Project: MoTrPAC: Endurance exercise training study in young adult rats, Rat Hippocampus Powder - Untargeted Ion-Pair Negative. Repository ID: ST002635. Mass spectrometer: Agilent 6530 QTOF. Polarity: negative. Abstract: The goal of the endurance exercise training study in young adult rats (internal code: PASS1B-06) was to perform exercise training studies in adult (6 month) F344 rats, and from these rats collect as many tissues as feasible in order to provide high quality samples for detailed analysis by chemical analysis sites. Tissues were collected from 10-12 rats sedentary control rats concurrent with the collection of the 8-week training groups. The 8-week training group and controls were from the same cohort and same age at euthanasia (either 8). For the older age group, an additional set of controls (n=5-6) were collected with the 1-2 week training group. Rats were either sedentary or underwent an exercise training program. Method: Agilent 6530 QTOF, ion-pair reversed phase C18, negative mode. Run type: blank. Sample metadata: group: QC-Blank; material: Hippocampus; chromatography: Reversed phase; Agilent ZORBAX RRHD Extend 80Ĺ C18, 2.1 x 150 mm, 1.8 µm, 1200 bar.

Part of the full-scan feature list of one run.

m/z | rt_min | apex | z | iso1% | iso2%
711.995 | 7.17 | 8.2e2 | - | - | -
620.907 | 7.17 | 7.9e2 | - | - | -
500.956 | 7.17 | 7.8e2 | - | - | -
627.918 | 7.17 | 6.5e2 | - | - | -
558.949 | 7.19 | 1.5e3 | - | - | -
216.853 | 7.19 | 1.1e3 | - | - | -
258.991 | 7.19 | 1.1e3 | - | - | -
119.947 | 7.19 | 9.5e2 | - | - | -
614.925 | 7.19 | 7.9e2 | - | - | -
808.925 | 7.19 | 7.6e2 | - | - | -
736.893 | 7.19 | 7.6e2 | - | - | -
525.963 | 7.19 | 6.6e2 | - | - | -
820.900 | 7.19 | 6.0e2 | - | - | -
723.952 | 7.20 | 9.3e2 | - | - | -
712.006 | 7.20 | 8.7e2 | - | - | -
543.004 | 7.20 | 7.6e2 | - | - | -
784.901 | 7.20 | 7.0e2 | - | - | -
957.970 | 7.20 | 6.1e2 | - | - | -
788.951 | 7.22 | 1.0e3 | - | - | -
702.885 | 7.22 | 8.3e2 | - | - | -
864.921 | 7.22 | 6.6e2 | - | - | -
702.929 | 7.22 | 6.3e2 | - | - | -
425.035 | 7.22 | 6.1e2 | - | - | -
605.970 | 7.22 | 6.1e2 | - | - | -
667.941 | 7.24 | 7.7e2 | - | - | -
400.980 | 7.24 | 6.9e2 | - | - | -
756.938 | 7.24 | 6.3e2 | - | - | -
562.980 | 7.25 | 1.6e3 | - | - | -
786.978 | 7.25 | 1.3e3 | - | - | -
870.956 | 7.25 | 1.2e3 | - | - | -
770.951 | 7.25 | 8.3e2 | - | - | -
592.938 | 7.25 | 7.8e2 | - | - | -
702.907 | 7.25 | 7.7e2 | - | - | -
585.933 | 7.25 | 7.5e2 | - | - | -
794.974 | 7.25 | 7.0e2 | - | - | -
576.936 | 7.27 | 1.6e3 | - | - | -
762.962 | 7.27 | 1.5e3 | - | - | -
752.981 | 7.27 | 1.4e3 | - | - | -
728.967 | 7.27 | 1.1e3 | - | - | -
608.964 | 7.27 | 1.0e3 | - | - | -
717.007 | 7.27 | 9.8e2 | - | - | -
768.970 | 7.27 | 8.5e2 | - | - | -
507.037 | 7.27 | 7.4e2 | - | - | -
619.917 | 7.27 | 7.4e2 | - | - | -
747.963 | 7.27 | 6.3e2 | - | - | -
658.937 | 7.29 | 1.3e3 | - | - | -
716.932 | 7.29 | 1.0e3 | - | - | -
710.870 | 7.29 | 6.6e2 | - | - | -
347.011 | 7.30 | 1.6e3 | - | - | -
564.979 | 7.30 | 1.6e3 | - | - | -
539.000 | 7.30 | 1.3e3 | - | - | -
625.947 | 7.30 | 1.1e3 | - | - | -
626.934 | 7.30 | 7.9e2 | - | - | -
684.943 | 7.30 | 7.7e2 | - | - | -
588.986 | 7.32 | 1.4e3 | - | - | -
644.974 | 7.32 | 1.0e3 | - | - | -
623.976 | 7.32 | 1.0e3 | - | - | -
806.947 | 7.32 | 8.9e2 | - | - | -
517.957 | 7.32 | 7.8e2 | - | - | -
744.911 | 7.32 | 6.2e2 | - | - | -
734.899 | 7.32 | 6.2e2 | - | - | -
690.954 | 7.32 | 6.0e2 | - | - | -
631.966 | 7.34 | 1.2e3 | - | - | -
666.952 | 7.34 | 1.1e3 | - | - | -
502.972 | 7.34 | 8.8e2 | - | - | -
519.946 | 7.34 | 6.8e2 | - | - | -
606.973 | 7.35 | 1.4e3 | - | - | -
804.950 | 7.35 | 1.3e3 | - | - | -
624.939 | 7.35 | 1.2e3 | - | - | -
822.939 | 7.35 | 1.1e3 | - | - | -
846.941 | 7.35 | 1.1e3 | - | - | -
599.961 | 7.35 | 1.0e3 | - | - | -
494.927 | 7.35 | 1.0e3 | - | - | -
590.982 | 7.35 | 8.3e2 | - | - | -
780.957 | 7.35 | 7.4e2 | - | - | -
866.906 | 7.35 | 6.5e2 | - | - | -
462.124 | 7.35 | 6.5e2 | - | - | -
706.951 | 7.37 | 1.3e3 | - | - | -
566.982 | 7.37 | 1.0e3 | - | - | -
526.964 | 7.37 | 9.8e2 | - | - | -
510.943 | 7.37 | 8.1e2 | - | - | -
701.928 | 7.37 | 7.9e2 | - | - | -
594.935 | 7.37 | 7.8e2 | - | - | -
557.971 | 7.37 | 6.6e2 | - | - | -
592.948 | 7.39 | 1.4e3 | - | - | -
671.980 | 7.39 | 1.3e3 | - | - | -
236.973 | 7.39 | 1.2e3 | - | - | -
117.929 | 7.39 | 1.1e3 | - | - | -
782.928 | 7.39 | 1.1e3 | - | - | -
955.960 | 7.39 | 1.1e3 | - | - | -
566.965 | 7.39 | 9.2e2 | - | - | -
713.967 | 7.39 | 9.0e2 | - | - | -
633.035 | 7.39 | 8.9e2 | - | - | -
501.956 | 7.39 | 7.9e2 | - | - | -
534.925 | 7.39 | 7.7e2 | - | - | -
756.950 | 7.39 | 7.2e2 | - | - | -
748.933 | 7.39 | 7.1e2 | - | - | -
714.961 | 7.39 | 6.9e2 | - | - | -
808.917 | 7.39 | 6.3e2 | - | - | -
646.959 | 7.40 | 1.1e3 | - | - | -
749.940 | 7.40 | 8.2e2 | - | - | -
520.965 | 7.40 | 7.6e2 | - | - | -
686.900 | 7.40 | 5.9e2 | - | - | -
305.023 | 7.42 | 1.7e3 | - | - | -
656.956 | 7.42 | 1.7e3 | - | - | -
624.949 | 7.42 | 1.3e3 | - | - | -
588.980 | 7.42 | 1.3e3 | - | - | -
625.958 | 7.42 | 1.1e3 | - | - | -
660.926 | 7.42 | 9.7e2 | - | - | -
810.964 | 7.42 | 8.4e2 | - | - | -
860.876 | 7.42 | 7.9e2 | - | - | -
456.934 | 7.42 | 7.5e2 | - | - | -
617.939 | 7.42 | 6.8e2 | - | - | -
828.966 | 7.44 | 1.3e3 | - | - | -
595.995 | 7.44 | 1.1e3 | - | - | -
601.940 | 7.44 | 9.9e2 | - | - | -
425.034 | 7.44 | 9.1e2 | - | - | -
740.930 | 7.44 | 8.8e2 | - | - | -
508.981 | 7.44 | 8.3e2 | - | - | -
818.886 | 7.44 | 7.2e2 | - | - | -
767.915 | 7.44 | 6.3e2 | - | - | -
1040.035 | 7.44 | 5.9e2 | - | - | -
616.924 | 7.45 | 1.3e3 | - | - | -
558.957 | 7.45 | 1.3e3 | - | - | -
581.988 | 7.45 | 8.7e2 | - | - | -
742.907 | 7.45 | 8.7e2 | - | - | -
886.953 | 7.47 | 1.1e3 | - | - | -
711.999 | 7.47 | 1.1e3 | - | - | -
583.957 | 7.47 | 9.5e2 | - | - | -
605.977 | 7.47 | 8.4e2 | - | - | -
707.954 | 7.47 | 7.5e2 | - | - | -
585.939 | 7.47 | 7.3e2 | - | - | -
753.985 | 7.47 | 5.9e2 | - | - | -
646.967 | 7.49 | 1.4e3 | - | - | -
513.993 | 7.49 | 1.4e3 | - | - | -
708.929 | 7.49 | 1.1e3 | - | - | -
483.967 | 7.49 | 8.7e2 | - | - | -
864.925 | 7.49 | 8.2e2 | - | - | -
702.996 | 7.49 | 8.1e2 | - | - | -
476.964 | 7.49 | 7.4e2 | - | - | -
875.001 | 7.49 | 7.0e2 | - | - | -
614.917 | 7.49 | 6.8e2 | - | - | -
728.959 | 7.50 | 1.0e3 | - | - | -
810.972 | 7.50 | 9.5e2 | - | - | -
764.933 | 7.50 | 9.0e2 | - | - | -
400.976 | 7.50 | 7.2e2 | - | - | -
554.148 | 7.52 | 1.5e3 | - | - | -
792.996 | 7.52 | 1.5e3 | - | - | -
730.965 | 7.52 | 1.0e3 | - | - | -
724.951 | 7.52 | 1.0e3 | - | - | -
566.976 | 7.52 | 9.3e2 | - | - | -
634.881 | 7.52 | 8.5e2 | - | - | -
625.946 | 7.52 | 8.5e2 | - | - | -
508.989 | 7.52 | 7.8e2 | - | - | -
710.925 | 7.52 | 7.2e2 | - | - | -
957.971 | 7.52 | 6.9e2 | - | - | -
784.924 | 7.52 | 6.4e2 | - | - | -
128.950 | 7.52 | 6.4e2 | - | - | -
698.938 | 7.54 | 1.5e3 | - | - | -
600.954 | 7.54 | 1.5e3 | - | - | -
591.957 | 7.54 | 6.9e2 | - | - | -
510.947 | 7.54 | 6.7e2 | - | - | -
456.994 | 7.55 | 1.6e3 | - | - | -
627.012 | 7.55 | 1.6e3 | - | - | -
576.940 | 7.55 | 1.2e3 | - | - | -
608.966 | 7.55 | 1.1e3 | - | - | -
494.935 | 7.55 | 9.0e2 | - | - | -
599.961 | 7.55 | 8.7e2 | - | - | -
736.152 | 7.55 | 7.5e2 | - | - | -
549.963 | 7.57 | 1.2e3 | - | - | -
1062.021 | 7.57 | 9.3e2 | - | - | -
774.922 | 7.57 | 9.0e2 | - | - | -
661.171 | 7.57 | 8.1e2 | - | - | -
577.938 | 7.57 | 7.8e2 | - | - | -
223.019 | 7.57 | 7.7e2 | - | - | -
502.180 | 7.57 | 6.9e2 | - | - | -
542.193 | 7.59 | 1.7e3 | - | - | -
496.161 | 7.59 | 1.6e3 | - | - | -
621.001 | 7.59 | 1.2e3 | - | - | -
525.954 | 7.59 | 1.1e3 | - | - | -
742.170 | 7.59 | 1.1e3 | - | - | -
694.911 | 7.59 | 7.4e2 | - | - | -
638.970 | 7.60 | 1.4e3 | - | - | -
467.021 | 7.60 | 1.0e3 | - | - | -
751.006 | 7.60 | 1.0e3 | - | - | -
670.007 | 7.60 | 9.7e2 | - | - | -
441.032 | 7.60 | 9.2e2 | - | - | -
798.933 | 7.60 | 9.0e2 | - | - | -
381.163 | 7.60 | 8.9e2 | - | - | -
382.985 | 7.60 | 7.9e2 | - | - | -
633.026 | 7.60 | 7.3e2 | - | - | -
596.138 | 7.60 | 7.3e2 | - | - | -
512.020 | 7.60 | 7.1e2 | - | - | -
675.100 | 7.60 | 6.7e2 | - | - | -
618.178 | 7.62 | 1.4e3 | - | - | -
545.168 | 7.62 | 1.1e3 | - | - | -
215.922 | 7.62 | 1.0e3 | - | - | -
526.966 | 7.62 | 1.0e3 | - | - | -
702.917 | 7.62 | 9.5e2 | - | - | -
494.928 | 7.62 | 8.8e2 | - | - | -
474.143 | 7.62 | 8.6e2 | - | - | -
421.200 | 7.62 | 8.3e2 | - | - | -
916.989 | 7.62 | 8.1e2 | - | - | -
625.005 | 7.62 | 7.1e2 | - | - | -
484.971 | 7.64 | 1.1e3 | - | - | -
624.194 | 7.64 | 1.1e3 | - | - | -
663.143 | 7.64 | 9.7e2 | - | - | -
631.025 | 7.64 | 9.1e2 | - | - | -
618.182 | 7.64 | 8.9e2 | - | - | -
846.936 | 7.64 | 8.4e2 | - | - | -
609.342 | 7.64 | 8.0e2 | - | - | -
675.022 | 7.65 | 1.4e3 | - | - | -
572.988 | 7.65 | 1.3e3 | - | - | -
740.936 | 7.65 | 1.1e3 | - | - | -
707.951 | 7.65 | 8.6e2 | - | - | -
566.969 | 7.65 | 8.4e2 | - | - | -
770.961 | 7.65 | 7.5e2 | - | - | -
681.962 | 7.65 | 7.5e2 | - | - | -
532.975 | 7.65 | 6.9e2 | - | - | -
726.971 | 7.65 | 6.6e2 | - | - | -
794.966 | 7.65 | 6.3e2 | - | - | -
551.030 | 7.67 | 1.7e3 | - | - | -
616.953 | 7.67 | 1.1e3 | - | - | -
475.123 | 7.67 | 9.7e2 | - | - | -
654.150 | 7.67 | 9.4e2 | - | - | -
725.918 | 7.67 | 9.3e2 | - | - | -
463.166 | 7.67 | 8.9e2 | - | - | -
672.967 | 7.67 | 8.8e2 | - | - | -
602.970 | 7.67 | 8.6e2 | - | - | -
868.985 | 7.67 | 8.5e2 | - | - | -
720.971 | 7.67 | 8.0e2 | - | - | -
790.931 | 7.67 | 7.7e2 | - | - | -
425.037 | 7.67 | 7.1e2 | - | - | -
689.962 | 7.67 | 6.6e2 | - | - | -
644.977 | 7.69 | 1.2e3 | - | - | -
467.012 | 7.69 | 1.2e3 | - | - | -
673.014 | 7.69 | 1.1e3 | - | - | -
564.976 | 7.69 | 9.7e2 | - | - | -
667.936 | 7.69 | 9.2e2 | - | - | -
716.884 | 7.69 | 7.6e2 | - | - | -
623.977 | 7.69 | 7.1e2 | - | - | -
549.027 | 7.70 | 1.3e3 | - | - | -
688.971 | 7.70 | 1.3e3 | - | - | -
627.018 | 7.70 | 1.3e3 | - | - | -
728.961 | 7.70 | 1.2e3 | - | - | -
656.971 | 7.70 | 1.0e3 | - | - | -
572.145 | 7.70 | 1.0e3 | - | - | -
780.939 | 7.70 | 9.4e2 | - | - | -
594.023 | 7.70 | 9.3e2 | - | - | -
513.055 | 7.70 | 8.9e2 | - | - | -
690.961 | 7.70 | 7.6e2 | - | - | -
543.948 | 7.70 | 7.0e2 | - | - | -
520.977 | 7.70 | 7.0e2 | - | - | -
824.912 | 7.70 | 6.4e2 | - | - | -
512.013 | 7.70 | 6.0e2 | - | - | -
582.960 | 7.72 | 1.6e3 | - | - | -
457.150 | 7.72 | 1.5e3 | - | - | -
539.150 | 7.72 | 1.2e3 | - | - | -
636.149 | 7.72 | 1.1e3 | - | - | -
616.915 | 7.72 | 1.1e3 | - | - | -
706.952 | 7.72 | 1.1e3 | - | - | -
592.951 | 7.72 | 1.1e3 | - | - | -
928.947 | 7.72 | 9.2e2 | - | - | -
455.176 | 7.72 | 9.1e2 | - | - | -
537.181 | 7.72 | 8.9e2 | - | - | -
712.970 | 7.72 | 8.8e2 | - | - | -
543.008 | 7.72 | 8.1e2 | - | - | -
557.973 | 7.72 | 7.8e2 | - | - | -
510.948 | 7.72 | 7.2e2 | - | - | -
766.943 | 7.72 | 7.0e2 | - | - | -
886.956 | 7.72 | 6.3e2 | - | - | -
744.990 | 7.74 | 1.1e3 | - | - | -
574.961 | 7.74 | 8.6e2 | - | - | -
390.143 | 7.75 | 1.7e3 | - | - | -
834.984 | 7.75 | 1.2e3 | - | - | -
299.159 | 7.75 | 1.1e3 | - | - | -
128.949 | 7.75 | 7.6e2 | - | - | -
502.178 | 7.75 | 7.3e2 | - | - | -
711.995 | 7.75 | 7.2e2 | - | - | -
669.994 | 7.75 | 7.1e2 | - | - | -
831.937 | 7.75 | 7.0e2 | - | - | -
621.154 | 7.75 | 6.6e2 | - | - | -
425.032 | 7.75 | 6.6e2 | - | - | -
583.961 | 7.77 | 1.1e3 | - | - | -
501.957 | 7.77 | 1.1e3 | - | - | -
658.947 | 7.77 | 1.1e3 | - | - | -
581.140 | 7.77 | 9.3e2 | - | - | -
483.967 | 7.77 | 8.3e2 | - | - | -
788.947 | 7.77 | 6.4e2 | - | - | -
565.965 | 7.78 | 1.1e3 | - | - | -
634.940 | 7.78 | 8.0e2 | - | - | -
390.000 | 7.78 | 7.7e2 | - | - | -
543.942 | 7.78 | 7.5e2 | - | - | -
375.144 | 7.78 | 7.3e2 | - | - | -
547.991 | 7.80 | 9.2e2 | - | - | -
161.914 | 7.80 | 8.7e2 | - | - | -
425.972 | 7.82 | 1.4e3 | - | - | -
557.123 | 7.82 | 8.6e2 | - | - | -
219.977 | 7.82 | 7.5e2 | - | - | -
237.949 | 7.82 | 7.3e2 | - | - | -
716.945 | 7.83 | 8.8e2 | - | - | -
749.940 | 7.83 | 6.1e2 | - | - | -
725.924 | 7.85 | 7.1e2 | - | - | -
383.984 | 7.85 | 6.7e2 | - | - | -
665.964 | 7.87 | 6.6e2 | - | - | -
683.935 | 7.87 | 6.3e2 | - | - | -
568.941 | 7.88 | 6.2e2 | - | - | -
472.003 | 7.90 | 1.3e3 | - | - | -
465.987 | 7.90 | 1.2e3 | - | - | -
483.960 | 7.92 | 1.2e3 | - | - | -
713.970 | 7.92 | 9.0e2 | - | - | -
689.952 | 7.95 | 7.2e2 | - | - | -
376.208 | 7.97 | 6.2e2 | - | - | -
562.919 | 7.98 | 6.0e2 | - | - | -
546.991 | 8.00 | 7.3e2 | - | - | -
501.959 | 8.02 | 9.6e2 | - | - | -
601.942 | 8.02 | 6.7e2 | - | - | -
340.991 | 8.05 | 6.3e2 | - | - | -
984.996 | 8.10 | 9.7e2 | - | - | -
428.948 | 8.10 | 8.6e2 | - | - | -
516.966 | 8.10 | 6.2e2 | - | - | -
486.873 | 8.12 | 7.4e2 | - | - | -
656.831 | 8.17 | 6.9e2 | - | - | -
580.986 | 8.20 | 8.5e2 | - | - | -
634.942 | 8.20 | 6.2e2 | - | - | -
1040.038 | 8.22 | 7.5e2 | - | - | -
551.030 | 8.22 | 6.4e2 | - | - | -
372.170 | 8.23 | 6.3e2 | - | - | -
316.921 | 8.27 | 6.8e2 | - | - | -
225.927 | 8.28 | 1.2e3 | - | - | -
516.962 | 8.32 | 6.8e2 | - | - | -
595.994 | 8.32 | 6.2e2 | - | - | -
547.988 | 8.35 | 1.0e3 | - | - | -
598.957 | 8.38 | 7.5e2 | - | - | -
953.039 | 8.38 | 7.0e2 | - | - | -
607.950 | 8.38 | 6.0e2 | - | - | -
483.957 | 8.40 | 6.7e2 | - | - | -
868.056 | 8.40 | 5.9e2 | - | - | -
358.197 | 8.42 | 9.9e2 | - | - | -
465.988 | 8.43 | 1.0e3 | - | - | -
131.944 | 8.47 | 6.4e2 | - | - | -
346.295 | 8.48 | 6.4e2 | - | - | -
713.966 | 8.50 | 9.9e2 | - | - | -
1052.941 | 8.52 | 5.9e2 | - | - | -
132.942 | 8.53 | 6.0e2 | - | - | -
132.924 | 8.57 | 1.1e3 | - | - | -
401.899 | 8.58 | 9.2e2 | - | - | -
580.988 | 8.60 | 8.2e2 | - | - | -
510.948 | 8.63 | 7.6e2 | - | - | -
868.064 | 8.63 | 7.0e2 | - | - | -
1052.951 | 8.63 | 6.2e2 | - | - | -
482.980 | 8.65 | 6.0e2 | - | - | -
161.913 | 8.67 | 6.4e2 | - | - | -
592.952 | 8.68 | 7.0e2 | - | - | -
628.990 | 8.70 | 6.7e2 | - | - | -
627.018 | 8.78 | 7.1e2 | - | - | -
953.041 | 8.88 | 6.1e2 | - | - | -
161.914 | 8.90 | 6.7e2 | - | - | -
352.244 | 8.90 | 6.4e2 | - | - | -
629.990 | 8.92 | 6.4e2 | - | - | -
243.900 | 8.95 | 1.0e3 | - | - | -
231.945 | 9.00 | 1.2e3 | - | - | -
911.763 | 9.03 | 7.6e2 | - | - | -
911.772 | 9.10 | 6.1e2 | - | - | -
571.854 | 9.12 | 9.6e2 | - | - | -
497.058 | 9.12 | 7.0e2 | - | - | -
299.006 | 9.13 | 7.6e2 | - | - | -
217.003 | 9.15 | 6.8e2 | - | - | -
409.040 | 9.20 | 8.1e2 | - | - | -
1081.717 | 9.20 | 7.7e2 | - | - | -
491.044 | 9.20 | 6.9e2 | - | - | -
645.335 | 9.22 | 6.4e2 | - | - | -
415.057 | 9.23 | 6.1e2 | - | - | -
316.922 | 9.25 | 9.1e2 | - | - | -
472.003 | 9.32 | 8.1e2 | - | - | -
161.914 | 9.35 | 1.1e3 | - | - | -
605.340 | 9.35 | 6.9e2 | - | - | -
352.246 | 9.38 | 6.6e2 | - | - | -
996.740 | 9.40 | 6.4e2 | - | - | -
689.360 | 9.45 | 7.7e2 | - | - | -
112.986 | 9.51 | 9.7e2 | - | - | -
650.814 | 9.51 | 6.0e2 | - | - | -
381.009 | 9.53 | 7.0e2 | - | - | -
656.832 | 9.56 | 1.1e3 | - | - | -
326.192 | 9.58 | 7.3e2 | - | - | -
486.875 | 9.60 | 8.3e2 | - | - | -
505.002 | 9.61 | 7.8e2 | - | - | -
741.808 | 9.63 | 1.1e3 | - | - | -
1081.717 | 9.63 | 9.7e2 | - | - | -
996.742 | 9.63 | 8.3e2 | - | - | -
733.386 | 9.63 | 8.3e2 | - | - | -
589.975 | 9.63 | 7.6e2 | - | - | -
820.767 | 9.63 | 7.4e2 | - | - | -
669.005 | 9.63 | 6.2e2 | - | - | -
736.360 | 9.65 | 7.9e2 | - | - | -
465.982 | 9.65 | 6.3e2 | - | - | -
911.764 | 9.66 | 9.3e2 | - | - | -
593.018 | 9.66 | 8.6e2 | - | - | -
513.991 | 9.66 | 6.7e2 | - | - | -
826.785 | 9.68 | 9.3e2 | - | - | -
